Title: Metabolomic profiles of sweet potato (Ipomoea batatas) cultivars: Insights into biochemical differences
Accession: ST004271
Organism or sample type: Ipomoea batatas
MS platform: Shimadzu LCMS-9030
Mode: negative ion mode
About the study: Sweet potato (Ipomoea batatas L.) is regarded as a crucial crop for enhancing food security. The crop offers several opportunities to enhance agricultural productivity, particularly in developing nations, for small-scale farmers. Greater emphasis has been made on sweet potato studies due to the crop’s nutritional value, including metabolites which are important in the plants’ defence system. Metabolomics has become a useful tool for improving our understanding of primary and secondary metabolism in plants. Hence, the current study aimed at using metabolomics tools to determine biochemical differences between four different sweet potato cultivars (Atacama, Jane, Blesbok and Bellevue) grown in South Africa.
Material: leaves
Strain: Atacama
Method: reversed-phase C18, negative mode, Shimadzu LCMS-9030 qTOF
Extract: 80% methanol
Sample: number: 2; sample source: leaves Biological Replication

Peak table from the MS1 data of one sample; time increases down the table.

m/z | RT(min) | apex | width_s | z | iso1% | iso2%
413.167 | 3.39 | 1.0e3 | 8 | - | - | -
569.202 | 3.40 | 1.6e3 | 4 | - | - | -
705.100 | 3.40 | 1.5e3 | 7 | - | - | -
455.103 | 3.40 | 3.6e3 | 6 | 1 | 25 | -
411.128 | 3.40 | 1.6e3 | 4 | - | - | -
695.185 | 3.41 | 4.0e3 | 3 | 1 | 42 | -
427.089 | 3.41 | 2.9e3 | 6 | - | - | -
509.131 | 3.41 | 2.6e3 | 5 | 1 | 32 | -
377.056 | 3.41 | 2.3e3 | 5 | - | - | -
385.115 | 3.41 | 2.2e3 | 4 | 1 | 25 | -
717.166 | 3.41 | 1.7e3 | 4 | 1 | 33 | -
511.181 | 3.41 | 1.2e3 | 4 | - | - | -
307.082 | 3.41 | 1.0e3 | 3 | - | - | -
357.119 | 3.42 | 2.1e3 | 6 | - | - | -
459.152 | 3.42 | 3.8e3 | 4 | - | - | -
429.014 | 3.42 | 1.9e3 | 4 | - | - | -
545.149 | 3.42 | 1.8e3 | 4 | - | - | -
346.115 | 3.42 | 1.3e3 | 4 | - | - | -
409.076 | 3.43 | 2.4e3 | 4 | 1 | 30 | -
337.093 | 3.43 | 1.4e3 | 5 | - | - | -
825.190 | 3.43 | 1.1e3 | 2 | - | - | -
411.003 | 3.43 | 1.3e3 | 4 | - | - | -
281.070 | 3.43 | 1.0e3 | 4 | - | - | -
300.109 | 3.43 | 9.7e2 | 4 | - | - | -
515.140 | 3.43 | 1.4e3 | 3 | - | - | -
769.206 | 3.43 | 9.8e2 | 4 | - | - | -
473.131 | 3.44 | 2.1e3 | 3 | 1 | 33 | -
297.064 | 3.44 | 3.0e3 | 5 | - | - | -
343.093 | 3.44 | 1.5e3 | 6 | - | - | -
417.104 | 3.44 | 1.3e3 | 5 | - | - | -
737.194 | 3.45 | 1.4e3 | 5 | 1 | 43 | -
683.158 | 3.45 | 1.1e3 | 4 | - | - | -
945.199 | 3.45 | 1.1e3 | 5 | - | - | -
657.168 | 3.45 | 2.9e3 | 6 | - | - | -
467.124 | 3.46 | 3.2e3 | 5 | 1 | 29 | -
669.150 | 3.46 | 1.0e3 | 4 | - | - | -
466.020 | 3.46 | 1.0e3 | 14 | - | - | -
225.062 | 3.46 | 2.0e3 | 13 | - | - | -
395.040 | 3.47 | 1.6e3 | 3 | - | - | -
963.243 | 3.47 | 1.1e3 | 5 | - | - | -
421.998 | 3.47 | 9.7e2 | 4 | - | - | -
655.112 | 3.47 | 1.5e3 | 3 | - | - | -
436.013 | 3.47 | 1.4e3 | 5 | - | - | -
513.930 | 3.47 | 1.1e3 | 3 | - | - | -
306.176 | 3.47 | 1.0e3 | 5 | - | - | -
665.066 | 3.47 | 1.1e3 | 3 | - | - | -
664.060 | 3.48 | 1.6e3 | 2 | - | - | -
404.995 | 3.48 | 1.4e3 | 5 | - | - | -
306.199 | 3.48 | 1.4e3 | 5 | 3 | 47 | -
207.051 | 3.48 | 1.4e3 | 5 | - | - | -
305.640 | 3.48 | 1.2e3 | 3 | - | - | -
675.161 | 3.48 | 1.9e3 | 3 | - | - | -
636.144 | 3.48 | 1.6e3 | 3 | 1 | 45 | -
305.278 | 3.48 | 1.1e3 | 2 | - | - | -
697.145 | 3.48 | 1.1e3 | 3 | - | - | -
662.130 | 3.48 | 1.1e3 | 7 | - | - | -
305.439 | 3.49 | 1.7e3 | 4 | 1 | 35 | -
305.415 | 3.49 | 1.5e3 | 2 | 1 | 35 | -
631.136 | 3.49 | 1.2e3 | 4 | - | - | -
803.169 | 3.49 | 1.5e3 | 7 | - | - | -
329.054 | 3.49 | 1.1e3 | 2 | - | - | -
855.198 | 3.49 | 1.0e3 | 3 | - | - | -
306.344 | 3.49 | 1.0e3 | 4 | - | - | -
859.175 | 3.50 | 1.2e3 | 5 | - | - | -
636.139 | 3.50 | 1.2e3 | 1 | - | - | -
821.198 | 3.50 | 1.1e3 | 3 | - | - | -
481.102 | 3.50 | 1.1e3 | 3 | - | - | -
861.191 | 3.50 | 9.9e2 | 1 | - | - | -
477.954 | 3.50 | 2.2e3 | 13 | 1 | 34 | 73
825.194 | 3.50 | 2.0e3 | 5 | 1 | 52 | -
305.542 | 3.50 | 1.3e3 | 1 | - | - | -
371.097 | 3.50 | 2.6e3 | 4 | - | - | -
853.188 | 3.50 | 2.5e3 | 4 | 1 | 34 | -
923.247 | 3.50 | 1.7e3 | 4 | 1 | 49 | -
306.239 | 3.50 | 1.0e3 | 4 | - | - | -
441.977 | 3.51 | 1.6e3 | 4 | - | - | -
693.134 | 3.51 | 1.6e3 | 5 | - | - | -
712.080 | 3.51 | 1.4e3 | 3 | - | - | -
713.084 | 3.51 | 1.3e3 | 2 | - | - | -
423.093 | 3.51 | 1.2e3 | 14 | - | - | -
445.109 | 3.51 | 1.2e3 | 4 | 2 | 55 | -
393.177 | 3.51 | 1.1e3 | 14 | - | - | -
953.201 | 3.51 | 1.0e3 | 3 | - | - | -
457.136 | 3.51 | 1.5e3 | 4 | - | - | -
745.163 | 3.51 | 1.1e3 | 2 | - | - | -
463.146 | 3.51 | 1.1e3 | 3 | - | - | -
671.149 | 3.52 | 1.7e3 | 4 | - | - | -
703.132 | 3.52 | 1.4e3 | 4 | 1 | 52 | -
953.247 | 3.52 | 1.4e3 | 3 | - | - | -
441.160 | 3.52 | 1.2e3 | 4 | - | - | -
697.122 | 3.52 | 1.0e3 | 3 | - | - | -
933.230 | 3.52 | 4.0e3 | 5 | - | - | -
784.152 | 3.52 | 3.4e3 | 5 | - | - | -
595.168 | 3.52 | 1.7e3 | 4 | - | - | -
442.983 | 3.52 | 1.0e3 | 5 | - | - | -
555.109 | 3.52 | 1.0e3 | 2 | - | - | -
452.005 | 3.53 | 3.4e3 | 5 | - | - | -
376.074 | 3.53 | 1.7e3 | 5 | - | - | -
443.058 | 3.53 | 9.9e2 | 6 | - | - | -
723.177 | 3.53 | 1.1e3 | 5 | 1 | 57 | -
760.096 | 3.53 | 3.3e3 | 4 | 1 | 73 | -
453.013 | 3.54 | 3.5e3 | 6 | 1 | 35 | 23
907.195 | 3.54 | 1.5e3 | 8 | - | - | -
785.154 | 3.54 | 1.5e3 | 7 | - | - | -
437.042 | 3.54 | 1.2e3 | 5 | - | - | -
516.122 | 3.54 | 9.6e2 | 3 | - | - | -
400.077 | 3.54 | 2.0e3 | 5 | 2 | 41 | -
745.143 | 3.54 | 1.6e3 | 3 | - | - | -
353.485 | 3.54 | 1.4e3 | 3 | - | - | -
981.244 | 3.54 | 1.8e3 | 3 | - | - | -
427.071 | 3.54 | 1.8e3 | 7 | - | - | -
934.232 | 3.54 | 1.7e3 | 6 | 1 | 41 | -
751.148 | 3.54 | 1.6e3 | 4 | 1 | 48 | -
353.602 | 3.54 | 1.5e3 | 1 | - | - | -
461.166 | 3.54 | 1.3e3 | 4 | - | - | -
354.208 | 3.54 | 1.2e3 | 5 | - | - | -
658.158 | 3.54 | 1.2e3 | 6 | - | - | -
354.302 | 3.54 | 1.0e3 | 6 | 3 | 59 | -
357.083 | 3.55 | 2.0e3 | 6 | - | - | -
505.157 | 3.55 | 1.1e3 | 6 | - | - | -
353.555 | 3.55 | 1.4e3 | 2 | 2 | 44 | -
557.152 | 3.55 | 1.4e3 | 4 | - | - | -
354.458 | 3.55 | 1.1e3 | 4 | - | - | -
354.366 | 3.55 | 1.0e3 | 4 | 2 | 53 | -
353.595 | 3.55 | 1.0e3 | 2 | - | - | -
455.106 | 3.55 | 9.7e2 | 2 | - | - | -
335.078 | 3.55 | 3.9e3 | 6 | 1 | 21 | -
673.181 | 3.55 | 2.2e3 | 4 | 1 | 33 | -
671.158 | 3.55 | 1.5e3 | 2 | - | - | -
452.064 | 3.55 | 1.1e3 | 5 | - | - | -
646.179 | 3.56 | 3.9e3 | 6 | 1 | 39 | -
715.170 | 3.56 | 2.5e3 | 4 | 1 | 49 | -
755.165 | 3.56 | 1.2e3 | 3 | - | - | -
447.064 | 3.56 | 3.4e3 | 7 | - | - | -
575.141 | 3.56 | 2.0e3 | 6 | - | - | -
436.075 | 3.56 | 1.4e3 | 5 | - | - | -
627.105 | 3.57 | 1.7e3 | 6 | - | - | -
469.047 | 3.57 | 3.1e3 | 10 | - | - | -
336.109 | 3.57 | 2.5e3 | 4 | - | - | -
733.143 | 3.57 | 1.9e3 | 4 | - | - | -
465.076 | 3.57 | 1.7e3 | 5 | - | - | -
863.227 | 3.57 | 1.3e3 | 4 | - | - | -
734.195 | 3.57 | 1.2e3 | 3 | - | - | -
743.181 | 3.57 | 9.8e2 | 4 | - | - | -
319.086 | 3.57 | 1.7e3 | 4 | - | - | -
756.177 | 3.57 | 1.5e3 | 4 | - | - | -
601.141 | 3.57 | 1.3e3 | 4 | - | - | -
448.070 | 3.57 | 1.0e3 | 3 | - | - | -
664.144 | 3.58 | 3.6e3 | 4 | 1 | 55 | -
467.149 | 3.58 | 2.9e3 | 2 | - | - | -
267.066 | 3.58 | 1.5e3 | 5 | - | - | -
274.072 | 3.58 | 1.4e3 | 7 | - | - | -
787.187 | 3.58 | 1.3e3 | 2 | - | - | -
715.132 | 3.58 | 1.3e3 | 4 | - | - | -
515.137 | 3.58 | 3.8e3 | 4 | 1 | 31 | -
713.166 | 3.58 | 3.2e3 | 5 | 1 | 43 | -
509.131 | 3.58 | 3.0e3 | 4 | - | - | -
403.067 | 3.58 | 1.2e3 | 4 | - | - | -
613.136 | 3.58 | 1.2e3 | 2 | - | - | -
357.061 | 3.58 | 1.1e3 | 5 | - | - | -
549.161 | 3.58 | 1.0e3 | 5 | - | - | -
761.203 | 3.58 | 1.0e3 | 3 | - | - | -
505.100 | 3.58 | 1.0e3 | 5 | - | - | -
908.197 | 3.58 | 9.6e2 | 7 | - | - | -
269.082 | 3.58 | 2.3e3 | 4 | - | - | -
901.195 | 3.58 | 1.3e3 | 2 | - | - | -
466.147 | 3.59 | 2.4e3 | 6 | - | - | -
393.039 | 3.59 | 2.3e3 | 4 | 1 | 26 | -
738.170 | 3.59 | 2.0e3 | 3 | - | - | -
404.150 | 3.59 | 1.5e3 | 6 | - | - | -
349.097 | 3.59 | 1.4e3 | 7 | - | - | -
439.043 | 3.59 | 1.3e3 | 5 | - | - | -
455.035 | 3.59 | 1.0e3 | 3 | - | - | -
677.143 | 3.59 | 3.0e3 | 6 | 1 | 43 | 18
650.153 | 3.59 | 2.0e3 | 4 | - | - | -
851.208 | 3.59 | 1.8e3 | 6 | 1 | 61 | -
823.214 | 3.59 | 1.0e3 | 3 | - | - | -
727.154 | 3.59 | 9.8e2 | 4 | - | - | -
191.018 | 3.59 | 4.0e3 | 3 | - | - | -
385.151 | 3.59 | 1.9e3 | 5 | - | - | -
359.077 | 3.59 | 1.4e3 | 6 | - | - | -
890.188 | 3.59 | 1.3e3 | 5 | - | - | -
297.098 | 3.59 | 1.3e3 | 4 | - | - | -
888.227 | 3.59 | 1.2e3 | 6 | - | - | -
826.221 | 3.59 | 1.1e3 | 1 | - | - | -
423.135 | 3.60 | 2.7e3 | 6 | 1 | 25 | -
824.207 | 3.60 | 2.6e3 | 4 | 1 | 74 | -
891.200 | 3.60 | 2.4e3 | 6 | - | - | -
631.078 | 3.60 | 1.9e3 | 3 | - | - | -
693.162 | 3.60 | 1.4e3 | 2 | - | - | -
243.171 | 3.60 | 1.3e3 | 3 | - | - | -
757.178 | 3.60 | 1.0e3 | 5 | - | - | -
437.146 | 3.60 | 2.4e3 | 4 | - | - | -
599.104 | 3.60 | 1.7e3 | 6 | - | - | -
475.145 | 3.60 | 1.4e3 | 5 | - | - | -
297.008 | 3.60 | 1.3e3 | 4 | - | - | -
651.104 | 3.60 | 1.2e3 | 4 | - | - | -
439.046 | 3.60 | 1.1e3 | 4 | - | - | -
425.055 | 3.60 | 1.0e3 | 4 | - | - | -
805.131 | 3.61 | 3.6e3 | 4 | 1 | 42 | 29
521.129 | 3.61 | 2.5e3 | 2 | 1 | 42 | -
997.268 | 3.61 | 1.9e3 | 4 | 1 | 53 | -
699.161 | 3.61 | 1.7e3 | 4 | 1 | 52 | -
577.121 | 3.61 | 1.4e3 | 12 | - | - | -
739.164 | 3.61 | 1.3e3 | 7 | - | - | -
490.094 | 3.61 | 1.0e3 | 4 | - | - | -
568.096 | 3.61 | 1.0e3 | 4 | - | - | -
827.223 | 3.61 | 9.9e2 | 2 | - | - | -
889.186 | 3.61 | 2.4e3 | 6 | - | - | -
295.050 | 3.61 | 2.2e3 | 5 | - | - | -
447.152 | 3.61 | 2.0e3 | 4 | - | - | -
223.530 | 3.61 | 1.2e3 | 4 | - | - | -
437.117 | 3.61 | 1.2e3 | 2 | - | - | -
434.105 | 3.61 | 3.4e3 | 11 | 2 | 45 | -
342.094 | 3.61 | 2.5e3 | 5 | - | - | -
593.153 | 3.61 | 2.2e3 | 5 | - | - | -
829.188 | 3.61 | 1.7e3 | 5 | 1 | 48 | -
455.100 | 3.61 | 1.4e3 | 6 | - | - | -
377.125 | 3.61 | 1.3e3 | 4 | - | - | -
475.089 | 3.61 | 1.2e3 | 5 | - | - | -
295.083 | 3.62 | 3.0e3 | 5 | - | - | -
471.104 | 3.62 | 2.5e3 | 4 | - | - | -
855.166 | 3.62 | 1.8e3 | 4 | - | - | -
569.091 | 3.62 | 1.7e3 | 4 | - | - | -
999.280 | 3.62 | 1.6e3 | 4 | - | - | -
598.131 | 3.62 | 1.4e3 | 4 | - | - | -
765.187 | 3.62 | 1.2e3 | 10 | - | - | -
391.141 | 3.62 | 1.9e3 | 4 | - | - | -
345.099 | 3.62 | 1.8e3 | 5 | - | - | -
653.160 | 3.62 | 1.4e3 | 4 | - | - | -
532.712 | 3.62 | 1.1e3 | 2 | - | - | -
815.170 | 3.62 | 3.0e3 | 15 | 1 | 55 | -
567.092 | 3.62 | 2.8e3 | 5 | - | - | -
343.092 | 3.62 | 1.2e3 | 6 | - | - | -
438.147 | 3.62 | 9.7e2 | 3 | - | - | -
597.128 | 3.63 | 3.5e3 | 4 | - | - | -
489.093 | 3.63 | 2.3e3 | 9 | - | - | -
871.220 | 3.63 | 2.2e3 | 14 | 1 | 40 | -
703.154 | 3.63 | 1.9e3 | 6 | - | - | -
389.089 | 3.63 | 3.7e3 | 4 | 1 | 30 | -
433.098 | 3.63 | 2.3e3 | 9 | - | - | -
643.110 | 3.63 | 1.9e3 | 9 | - | - | -
665.152 | 3.63 | 1.6e3 | 4 | - | - | -
770.207 | 3.63 | 1.5e3 | 4 | - | - | -
552.181 | 3.63 | 1.2e3 | 7 | - | - | -
425.065 | 3.63 | 1.0e3 | 4 | - | - | -
787.182 | 3.64 | 1.9e3 | 8 | 1 | 48 | -
445.125 | 3.64 | 1.1e3 | 4 | - | - | -
901.172 | 3.64 | 1.0e3 | 6 | - | - | -
435.094 | 3.64 | 3.3e3 | 7 | - | - | -
488.129 | 3.64 | 2.8e3 | 4 | - | - | -
745.236 | 3.64 | 2.2e3 | 5 | 1 | 48 | -
777.262 | 3.64 | 1.9e3 | 3 | - | - | -
137.024 | 3.64 | 1.9e3 | 4 | - | - | -
546.133 | 3.64 | 1.6e3 | 3 | - | - | -
425.144 | 3.64 | 1.5e3 | 3 | - | - | -
401.109 | 3.64 | 1.5e3 | 4 | - | - | -
645.046 | 3.64 | 1.3e3 | 5 | - | - | -
381.083 | 3.64 | 1.2e3 | 4 | - | - | -
769.206 | 3.64 | 4.0e3 | 5 | - | - | -
925.226 | 3.64 | 3.6e3 | 5 | 1 | 45 | -
727.117 | 3.64 | 2.5e3 | 5 | 1 | 48 | -
399.130 | 3.64 | 1.8e3 | 4 | - | - | -
486.084 | 3.64 | 1.5e3 | 4 | - | - | -
915.220 | 3.64 | 1.1e3 | 9 | - | - | -
471.114 | 3.65 | 2.5e3 | 2 | - | - | -
487.091 | 3.65 | 2.2e3 | 5 | - | - | -
557.062 | 3.65 | 1.4e3 | 5 | - | - | -
438.135 | 3.65 | 1.1e3 | 3 | - | - | -
486.142 | 3.65 | 1.0e3 | 4 | - | - | -
532.654 | 3.65 | 9.8e2 | 3 | - | - | -
941.271 | 3.65 | 1.7e3 | 4 | - | - | -
639.156 | 3.65 | 1.4e3 | 8 | - | - | -
763.245 | 3.65 | 1.4e3 | 8 | - | - | -
704.156 | 3.65 | 1.3e3 | 3 | - | - | -
535.205 | 3.65 | 1.3e3 | 5 | - | - | -
633.144 | 3.65 | 1.1e3 | 6 | 1 | 54 | -
721.161 | 3.65 | 1.1e3 | 8 | - | - | -
778.266 | 3.65 | 1.1e3 | 3 | - | - | -
167.035 | 3.65 | 1.1e3 | 3 | - | - | -
527.105 | 3.65 | 1.0e3 | 7 | - | - | -
797.323 | 3.65 | 2.9e3 | 3 | 1 | 39 | -
551.177 | 3.65 | 2.9e3 | 7 | - | - | -
919.260 | 3.65 | 1.9e3 | 4 | - | - | -
642.120 | 3.65 | 1.9e3 | 7 | - | - | -
351.129 | 3.65 | 1.5e3 | 5 | - | - | -
569.125 | 3.65 | 1.3e3 | 7 | - | - | -
600.138 | 3.65 | 1.1e3 | 6 | - | - | -
665.166 | 3.65 | 1.1e3 | 1 | - | - | -
499.154 | 3.65 | 9.9e2 | 4 | - | - | -
543.118 | 3.65 | 9.8e2 | 9 | - | - | -
799.243 | 3.65 | 9.6e2 | 2 | - | - | -
836.203 | 3.66 | 2.4e3 | 3 | - | - | -
535.133 | 3.66 | 2.3e3 | 13 | - | - | -
767.239 | 3.66 | 1.7e3 | 3 | - | - | -
733.165 | 3.66 | 1.3e3 | 7 | - | - | -
741.261 | 3.66 | 1.1e3 | 5 | - | - | -
615.135 | 3.66 | 1.0e3 | 2 | - | - | -
556.132 | 3.66 | 1.0e3 | 2 | - | - | -
523.142 | 3.66 | 1.0e3 | 4 | - | - | -
775.340 | 3.66 | 3.9e3 | 3 | 1 | 37 | -
469.147 | 3.66 | 3.1e3 | 5 | 1 | 30 | -
577.157 | 3.66 | 2.3e3 | 6 | 1 | 38 | -
644.048 | 3.66 | 2.2e3 | 5 | - | - | -
968.239 | 3.66 | 1.5e3 | 5 | - | - | -
571.078 | 3.66 | 1.5e3 | 5 | - | - | -
265.011 | 3.66 | 1.4e3 | 7 | - | - | -
429.141 | 3.66 | 1.1e3 | 14 | - | - | -
631.040 | 3.67 | 1.3e3 | 10 | - | - | -
471.152 | 3.67 | 1.7e3 | 8 | - | - | -
379.068 | 3.67 | 1.5e3 | 5 | - | - | -
491.125 | 3.67 | 1.5e3 | 4 | - | - | -
761.195 | 3.67 | 1.4e3 | 3 | - | - | -
373.084 | 3.67 | 1.2e3 | 3 | - | - | -
966.261 | 3.67 | 1.1e3 | 6 | - | - | -
631.113 | 3.67 | 9.9e2 | 2 | - | - | -
439.085 | 3.67 | 1.4e3 | 5 | - | - | -
507.116 | 3.67 | 1.1e3 | 6 | - | - | -
713.168 | 3.67 | 1.0e3 | 1 | - | - | -
473.130 | 3.68 | 3.2e3 | 4 | 1 | 23 | -
759.259 | 3.68 | 2.9e3 | 3 | 1 | 45 | -
967.239 | 3.68 | 2.6e3 | 6 | - | - | -
601.141 | 3.68 | 2.1e3 | 4 | - | - | -
471.093 | 3.68 | 1.7e3 | 2 | - | - | -
937.227 | 3.68 | 1.6e3 | 5 | - | - | -
409.052 | 3.68 | 1.4e3 | 4 | - | - | -
551.141 | 3.68 | 1.4e3 | 4 | - | - | -
631.103 | 3.68 | 1.4e3 | 2 | - | - | -
611.143 | 3.68 | 1.1e3 | 4 | - | - | -
819.192 | 3.68 | 1.0e3 | 4 | - | - | -
835.213 | 3.68 | 2.6e3 | 4 | 1 | 40 | -
755.278 | 3.68 | 2.3e3 | 3 | 1 | 39 | -
453.061 | 3.68 | 1.7e3 | 3 | - | - | -
691.131 | 3.68 | 1.7e3 | 3 | 1 | 46 | -
425.112 | 3.68 | 1.6e3 | 9 | - | - | -
622.155 | 3.68 | 1.5e3 | 5 | - | - | -
679.172 | 3.68 | 1.4e3 | 4 | - | - | -
485.177 | 3.68 | 1.3e3 | 4 | - | - | -
752.168 | 3.68 | 1.2e3 | 2 | - | - | -
689.143 | 3.68 | 1.1e3 | 2 | - | - | -
470.085 | 3.68 | 2.0e3 | 4 | - | - | -
303.091 | 3.68 | 1.9e3 | 4 | - | - | -
900.229 | 3.68 | 1.9e3 | 8 | 1 | 72 | -
597.080 | 3.68 | 1.6e3 | 5 | - | - | -
743.184 | 3.68 | 1.6e3 | 6 | - | - | -
721.156 | 3.68 | 1.6e3 | 2 | - | - | -
461.050 | 3.68 | 1.5e3 | 4 | - | - | -
911.191 | 3.68 | 1.2e3 | 7 | - | - | -
813.191 | 3.68 | 1.1e3 | 3 | - | - | -
407.055 | 3.69 | 2.1e3 | 4 | - | - | -
556.125 | 3.69 | 1.3e3 | 1 | - | - | -
614.102 | 3.69 | 1.3e3 | 8 | - | - | -
630.033 | 3.69 | 1.2e3 | 10 | - | - | -
383.009 | 3.69 | 1.2e3 | 5 | - | - | -
857.207 | 3.69 | 1.1e3 | 7 | - | - | -
755.181 | 3.69 | 1.1e3 | 3 | - | - | -
532.632 | 3.69 | 9.9e2 | 2 | - | - | -
807.181 | 3.69 | 9.8e2 | 7 | - | - | -
801.183 | 3.69 | 9.7e2 | 4 | - | - | -
467.160 | 3.69 | 3.9e3 | 8 | - | - | -
514.135 | 3.69 | 3.2e3 | 4 | - | - | -
692.162 | 3.69 | 1.8e3 | 3 | - | - | -
751.160 | 3.69 | 1.4e3 | 5 | - | - | -
664.125 | 3.69 | 1.4e3 | 4 | - | - | -
747.177 | 3.69 | 1.4e3 | 4 | - | - | -
370.086 | 3.69 | 1.1e3 | 4 | - | - | -
899.226 | 3.70 | 3.8e3 | 9 | - | - | -
206.082 | 3.70 | 3.4e3 | 3 | - | - | -
471.084 | 3.70 | 2.3e3 | 2 | - | - | -
239.093 | 3.70 | 1.9e3 | 3 | - | - | -
555.116 | 3.70 | 1.8e3 | 12 | - | - | -
903.217 | 3.70 | 1.6e3 | 4 | - | - | -
713.158 | 3.70 | 1.6e3 | 2 | - | - | -
934.234 | 3.70 | 1.1e3 | 3 | - | - | -
413.108 | 3.70 | 9.7e2 | 11 | - | - | -
629.088 | 3.70 | 4.0e3 | 10 | 1 | 33 | -
997.247 | 3.70 | 2.6e3 | 4 | - | - | -
619.169 | 3.70 | 2.5e3 | 3 | 1 | 37 | -
737.138 | 3.70 | 1.8e3 | 6 | - | - | -
727.247 | 3.70 | 1.6e3 | 5 | - | - | -
876.222 | 3.70 | 1.6e3 | 4 | - | - | -
690.145 | 3.70 | 1.2e3 | 3 | - | - | -
618.184 | 3.70 | 1.2e3 | 3 | - | - | -
365.182 | 3.70 | 1.1e3 | 4 | - | - | -
952.244 | 3.70 | 1.1e3 | 4 | - | - | -
823.190 | 3.70 | 1.0e3 | 3 | - | - | -
791.165 | 3.70 | 2.2e3 | 6 | - | - | -
965.258 | 3.70 | 2.1e3 | 7 | - | - | -
623.159 | 3.70 | 2.0e3 | 9 | - | - | -
678.154 | 3.70 | 1.8e3 | 5 | - | - | -
407.109 | 3.70 | 1.7e3 | 6 | - | - | -
575.019 | 3.70 | 1.5e3 | 4 | - | - | -
564.143 | 3.70 | 1.4e3 | 7 | - | - | -
591.136 | 3.70 | 1.3e3 | 12 | - | - | -
841.208 | 3.71 | 2.7e3 | 5 | 1 | 40 | -
715.128 | 3.71 | 1.6e3 | 4 | - | - | -
498.605 | 3.71 | 1.5e3 | 7 | - | - | -
533.229 | 3.71 | 1.5e3 | 2 | - | - | -
735.215 | 3.71 | 1.4e3 | 3 | - | - | -
531.072 | 3.71 | 1.4e3 | 1 | - | - | -
